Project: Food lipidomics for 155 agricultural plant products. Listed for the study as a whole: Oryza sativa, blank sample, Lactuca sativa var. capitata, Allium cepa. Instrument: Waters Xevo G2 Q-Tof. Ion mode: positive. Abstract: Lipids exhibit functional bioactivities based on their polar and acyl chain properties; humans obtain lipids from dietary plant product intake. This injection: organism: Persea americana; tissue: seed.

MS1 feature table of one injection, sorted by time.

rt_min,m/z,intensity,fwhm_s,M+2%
6.99,170.126,1.5e3,1,-
6.99,207.153,3.3e2,2,-
6.99,953.784,3.3e2,4,-
6.99,846.289,1.8e3,4,-
6.99,914.793,4.0e2,2,-
6.99,882.765,3.8e2,4,-
7.00,788.668,4.5e2,1,-
7.00,890.779,3.9e2,4,-
7.00,958.831,3.3e2,2,-
7.00,188.964,6.2e2,2,-
7.00,167.035,5.0e2,4,-
7.01,848.290,1.3e3,4,-
7.01,760.600,4.5e2,3,-
7.01,139.120,3.6e2,3,-
7.02,195.119,4.9e2,2,-
7.02,727.614,4.0e2,4,-
7.02,1469.038,3.3e2,3,-
7.02,171.150,6.7e2,3,-
7.03,170.129,1.0e3,15,-
7.03,392.296,6.8e2,2,-
7.03,450.351,4.3e2,1,-
7.03,716.507,3.4e2,2,-
7.03,251.173,3.3e2,2,-
7.03,764.703,5.4e2,4,-
7.04,722.663,1.8e3,4,29
7.04,188.959,7.4e2,1,-
7.04,427.377,5.6e2,3,-
7.04,158.157,5.4e2,2,-
7.04,886.736,4.5e2,3,-
7.04,848.271,3.7e2,2,-
7.04,839.724,3.7e2,4,-
7.04,728.638,3.4e2,2,-
7.05,188.955,1.1e3,1,-
7.05,190.960,9.8e2,7,-
7.05,219.171,5.8e2,2,-
7.05,183.153,3.9e2,3,-
7.05,413.263,3.7e2,2,-
7.05,760.584,4.7e2,6,-
7.05,149.925,4.6e2,2,-
7.06,908.795,3.8e2,2,-
7.06,714.498,3.7e2,1,-
7.06,862.763,4.4e2,1,-
7.06,888.766,3.7e2,3,-
7.07,129.107,3.7e2,3,-
7.07,125.108,3.4e2,5,-
7.07,139.122,4.4e2,1,-
7.07,1467.048,3.9e2,3,-
7.07,427.371,5.2e2,3,-
7.07,1468.027,4.1e2,3,-
7.08,893.740,5.1e2,4,-
7.08,848.760,4.3e2,3,-
7.08,957.821,4.1e2,3,-
7.08,759.563,3.7e2,5,-
7.08,188.961,1.3e3,1,-
7.08,128.108,6.5e2,2,-
7.08,838.676,6.1e2,2,-
7.09,815.665,5.3e2,2,-
7.09,139.128,4.2e2,2,-
7.09,391.282,1.8e3,8,-
7.09,847.276,4.1e2,2,-
7.10,129.103,6.0e2,2,-
7.10,786.600,3.3e2,3,-
7.10,842.716,5.3e2,3,-
7.10,183.150,5.0e2,4,-
7.11,913.762,4.8e2,2,-
7.11,1469.022,3.9e2,3,-
7.11,914.799,3.6e2,2,-
7.11,155.113,5.5e2,2,-
7.11,812.660,4.7e2,2,-
7.11,716.515,3.9e2,6,-
7.11,338.345,3.4e2,2,-
7.12,761.569,4.8e2,2,-
7.12,769.690,3.4e2,2,-
7.12,169.134,9.4e2,14,-
7.12,171.154,4.7e2,3,-
7.12,813.653,3.3e2,2,-
7.12,125.104,3.2e2,4,-
7.12,826.684,3.2e2,4,-
7.13,913.776,5.6e2,3,40
7.13,690.504,4.3e2,3,-
7.14,858.543,6.4e2,2,-
7.14,749.629,4.9e2,3,-
7.14,912.764,8.3e2,4,-
7.14,392.286,7.7e2,8,-
7.14,427.380,5.9e2,6,-
7.15,814.680,9.9e2,4,-
7.15,838.680,9.4e2,3,-
7.15,808.677,8.0e2,3,-
7.15,749.614,6.5e2,2,-
7.15,813.665,4.6e2,1,-
7.15,768.658,1.5e3,5,15
7.15,814.696,7.3e2,2,-
7.15,789.680,5.9e2,1,-
7.15,839.703,5.4e2,3,-
7.15,207.158,4.8e2,3,-
7.15,858.566,4.0e2,2,-
7.16,918.762,9.5e2,2,-
7.16,751.638,9.4e2,4,-
7.16,170.132,7.6e2,4,-
7.16,691.511,3.4e2,2,-
